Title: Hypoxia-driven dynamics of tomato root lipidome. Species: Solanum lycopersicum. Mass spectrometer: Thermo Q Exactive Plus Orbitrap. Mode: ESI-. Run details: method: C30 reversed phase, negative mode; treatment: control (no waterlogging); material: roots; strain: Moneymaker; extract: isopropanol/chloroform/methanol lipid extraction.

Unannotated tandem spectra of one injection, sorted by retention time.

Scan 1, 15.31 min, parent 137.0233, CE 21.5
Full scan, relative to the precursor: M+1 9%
70.894 | 14; 70.914 | 12; 93.033 | 98; 108.020 | 22; 137.023 | 100

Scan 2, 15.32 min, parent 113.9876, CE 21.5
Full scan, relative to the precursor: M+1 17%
53.010 | 3; 59.049 | 5; 68.994 | 100; 69.998 | 93; 97.930 | 16; 104.922 | 3; 113.988 | 19

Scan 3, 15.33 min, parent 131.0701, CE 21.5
59.012 | 6; 69.017 | 100; 69.022 | 38; 85.064 | 17; 85.988 | 6; 87.044 | 38; 99.924 | 22; 113.925 | 44; 131.070 | 27

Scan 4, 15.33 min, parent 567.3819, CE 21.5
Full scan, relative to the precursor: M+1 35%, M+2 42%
63.044 | 6; 70.971 | 4; 70.975 | 4; 117.142 | 1; 144.874 | 1; 225.069 | 3; 259.241 | 1; 521.342 | 13; 567.383 | 100

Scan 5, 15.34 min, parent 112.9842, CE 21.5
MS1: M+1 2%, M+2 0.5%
68.994 | 100; 112.984 | 10

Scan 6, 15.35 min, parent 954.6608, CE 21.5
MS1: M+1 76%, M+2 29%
219.212 | 3; 277.217 | 29; 279.233 | 49; 474.261 | 4; 476.276 | 3; 736.493 | 100

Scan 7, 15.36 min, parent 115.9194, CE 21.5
99.924 | 11; 115.919 | 100

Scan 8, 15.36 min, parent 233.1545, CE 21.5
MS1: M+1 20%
83.049 | 2; 159.064 | 1; 188.942 | 1; 233.154 | 100

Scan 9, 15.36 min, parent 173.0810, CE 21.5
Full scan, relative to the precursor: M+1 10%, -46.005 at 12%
59.012 | 8; 73.884 | 3; 89.952 | 3; 99.924 | 11; 100.932 | 4; 107.890 | 4; 111.080 | 63; 115.919 | 12; 116.927 | 13; 129.055 | 3; 173.081 | 100

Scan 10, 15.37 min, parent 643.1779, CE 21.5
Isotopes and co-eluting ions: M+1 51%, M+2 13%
53.065 | 4; 100.932 | 22; 115.919 | 54; 138.010 | 4; 158.975 | 100; 280.118 | 5

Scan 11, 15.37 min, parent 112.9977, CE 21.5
68.994 | 100; 69.570 | 3

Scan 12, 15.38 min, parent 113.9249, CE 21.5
68.994 | 80; 69.998 | 69; 97.930 | 12; 113.925 | 100

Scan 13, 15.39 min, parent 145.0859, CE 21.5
83.049 | 7; 99.080 | 4; 99.924 | 5; 100.932 | 36; 101.059 | 6; 101.932 | 3; 115.919 | 100; 116.920 | 12; 116.927 | 4; 145.086 | 5

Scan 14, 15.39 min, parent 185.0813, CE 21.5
97.064 | 17; 125.096 | 16; 140.899 | 62; 141.091 | 98; 156.894 | 100; 185.081 | 80

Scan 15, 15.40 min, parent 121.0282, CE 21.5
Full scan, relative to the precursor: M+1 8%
88.035 | 2; 91.003 | 2; 94.028 | 3; 121.028 | 100

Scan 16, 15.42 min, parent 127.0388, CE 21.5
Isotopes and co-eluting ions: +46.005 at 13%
55.017 | 19; 71.074 | 100; 83.049 | 59; 127.039 | 41

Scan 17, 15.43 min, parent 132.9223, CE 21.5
100.932 | 5; 115.919 | 100; 116.920 | 4; 132.922 | 20

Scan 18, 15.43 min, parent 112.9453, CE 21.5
68.994 | 100

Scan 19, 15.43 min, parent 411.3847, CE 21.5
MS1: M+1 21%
74.878 | 1; 85.865 | 1; 100.874 | 1; 139.174 | 1; 167.138 | 1; 189.871 | 1; 219.049 | 4; 290.101 | 1; 315.905 | 1; 411.384 | 100

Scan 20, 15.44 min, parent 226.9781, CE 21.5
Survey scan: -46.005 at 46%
68.994 | 7; 71.004 | 31; 98.985 | 5; 112.984 | 100; 181.812 | 6; 183.102 | 9; 183.137 | 9

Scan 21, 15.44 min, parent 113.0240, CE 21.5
68.994 | 100

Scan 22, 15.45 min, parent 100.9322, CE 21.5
99.924 | 36; 100.902 | 1; 100.925 | 34; 100.932 | 100; 100.966 | 1; 101.023 | 1; 101.060 | 1

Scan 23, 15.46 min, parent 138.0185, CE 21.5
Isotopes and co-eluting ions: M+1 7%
50.980 | 3; 108.020 | 8; 138.018 | 100

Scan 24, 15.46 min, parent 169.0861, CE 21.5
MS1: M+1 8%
68.881 | 3; 71.049 | 8; 73.072 | 3; 88.046 | 3; 97.064 | 7; 103.004 | 3; 125.059 | 6; 125.096 | 100; 169.086 | 36

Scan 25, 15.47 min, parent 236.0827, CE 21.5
91.930 | 17; 103.919 | 19; 106.062 | 7; 129.862 | 7; 129.997 | 7; 132.039 | 7; 135.993 | 9; 145.930 | 9; 174.008 | 27; 176.024 | 67; 178.040 | 100; 181.124 | 7; 236.083 | 23

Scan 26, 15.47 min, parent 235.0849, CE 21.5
90.932 | 46; 102.932 | 26; 103.919 | 20; 106.927 | 30; 121.914 | 21; 128.984 | 36; 145.016 | 100; 146.958 | 67; 173.012 | 23; 176.025 | 19; 178.040 | 25; 202.938 | 31

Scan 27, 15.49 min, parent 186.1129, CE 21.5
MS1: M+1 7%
59.012 | 3; 125.096 | 65; 139.888 | 3; 142.094 | 4; 142.897 | 12; 158.892 | 23; 165.960 | 3; 186.113 | 100

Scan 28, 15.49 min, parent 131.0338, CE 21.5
70.877 | 35; 85.064 | 20; 87.044 | 42; 99.924 | 29; 113.925 | 100; 131.034 | 23

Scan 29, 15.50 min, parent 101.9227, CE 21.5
68.983 | 81; 68.987 | 15; 99.924 | 100; 101.923 | 63

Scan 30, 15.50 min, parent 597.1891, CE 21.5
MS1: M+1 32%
73.082 | 4; 100.932 | 14; 112.984 | 12; 115.919 | 41; 158.975 | 100; 168.823 | 5

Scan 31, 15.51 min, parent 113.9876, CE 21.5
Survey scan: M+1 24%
68.994 | 100; 69.998 | 83; 70.028 | 2; 97.930 | 13; 113.988 | 16

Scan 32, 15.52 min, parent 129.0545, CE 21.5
69.016 | 41; 69.020 | 100; 84.984 | 5; 85.028 | 14; 99.924 | 17; 113.934 | 5; 129.055 | 6

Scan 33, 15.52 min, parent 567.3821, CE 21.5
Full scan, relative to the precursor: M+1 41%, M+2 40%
63.044 | 6; 300.756 | 3; 353.157 | 4; 426.940 | 3; 521.342 | 8; 567.383 | 100

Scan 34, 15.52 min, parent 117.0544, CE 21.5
70.879 | 5; 73.028 | 9; 99.924 | 100; 100.925 | 12

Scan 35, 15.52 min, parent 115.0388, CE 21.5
68.994 | 33; 71.012 | 3; 97.930 | 12; 98.023 | 3; 99.924 | 100

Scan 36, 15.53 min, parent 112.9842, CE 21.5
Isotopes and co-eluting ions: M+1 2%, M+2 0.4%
68.994 | 100; 112.984 | 11

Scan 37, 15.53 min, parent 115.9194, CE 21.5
99.924 | 12; 115.919 | 100

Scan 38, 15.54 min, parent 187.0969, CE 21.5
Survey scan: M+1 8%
59.012 | 3; 99.925 | 3; 125.096 | 47; 126.099 | 3; 142.897 | 8; 143.070 | 2; 143.107 | 2; 143.898 | 8; 158.892 | 11; 159.893 | 14; 169.087 | 2; 187.097 | 100

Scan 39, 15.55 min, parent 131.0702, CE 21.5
53.894 | 9; 85.064 | 27; 87.044 | 70; 99.925 | 30; 113.023 | 9; 113.925 | 100; 131.070 | 60

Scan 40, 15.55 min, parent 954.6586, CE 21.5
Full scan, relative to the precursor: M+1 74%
70.052 | 6; 70.056 | 21; 138.163 | 3; 148.918 | 6; 149.936 | 15; 193.926 | 8; 194.924 | 7; 253.993 | 3; 254.864 | 2; 277.217 | 38; 279.233 | 46; 400.822 | 3; 597.828 | 3; 736.493 | 100

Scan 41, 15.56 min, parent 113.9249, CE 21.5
52.994 | 2; 57.033 | 3; 59.049 | 3; 68.994 | 100; 69.998 | 91; 85.963 | 2; 97.930 | 10; 113.925 | 95

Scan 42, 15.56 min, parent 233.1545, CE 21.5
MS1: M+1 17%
80.897 | 1; 83.049 | 2; 111.122 | 1; 159.066 | 1; 188.942 | 3; 233.154 | 100

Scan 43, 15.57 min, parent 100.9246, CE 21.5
56.965 | 2; 83.929 | 3; 98.127 | 2; 100.925 | 100

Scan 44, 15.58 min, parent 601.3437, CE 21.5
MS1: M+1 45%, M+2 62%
519.325 | 3; 565.367 | 100

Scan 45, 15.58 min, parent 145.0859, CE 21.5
69.083 | 24; 83.049 | 7; 99.080 | 3; 99.925 | 5; 100.932 | 38; 101.060 | 8; 101.932 | 5; 115.919 | 100; 116.919 | 10; 116.927 | 3; 145.086 | 5

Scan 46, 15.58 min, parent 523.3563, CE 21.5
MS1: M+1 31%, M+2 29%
51.943 | 2; 69.038 | 13; 69.043 | 33; 301.721 | 2; 321.340 | 2; 500.721 | 2; 523.356 | 100

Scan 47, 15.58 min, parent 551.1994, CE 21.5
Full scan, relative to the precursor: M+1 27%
65.928 | 2; 68.994 | 11; 106.000 | 2; 112.984 | 100

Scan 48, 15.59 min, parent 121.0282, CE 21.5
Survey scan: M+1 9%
71.918 | 2; 75.962 | 2; 94.028 | 5; 121.028 | 100

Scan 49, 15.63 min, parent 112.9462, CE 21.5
68.994 | 100

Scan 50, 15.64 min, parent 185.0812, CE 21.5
58.038 | 8; 81.038 | 9; 123.080 | 13; 125.096 | 23; 140.899 | 63; 141.091 | 100; 156.894 | 82; 185.081 | 65

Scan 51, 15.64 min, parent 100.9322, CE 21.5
57.033 | 1; 100.932 | 100
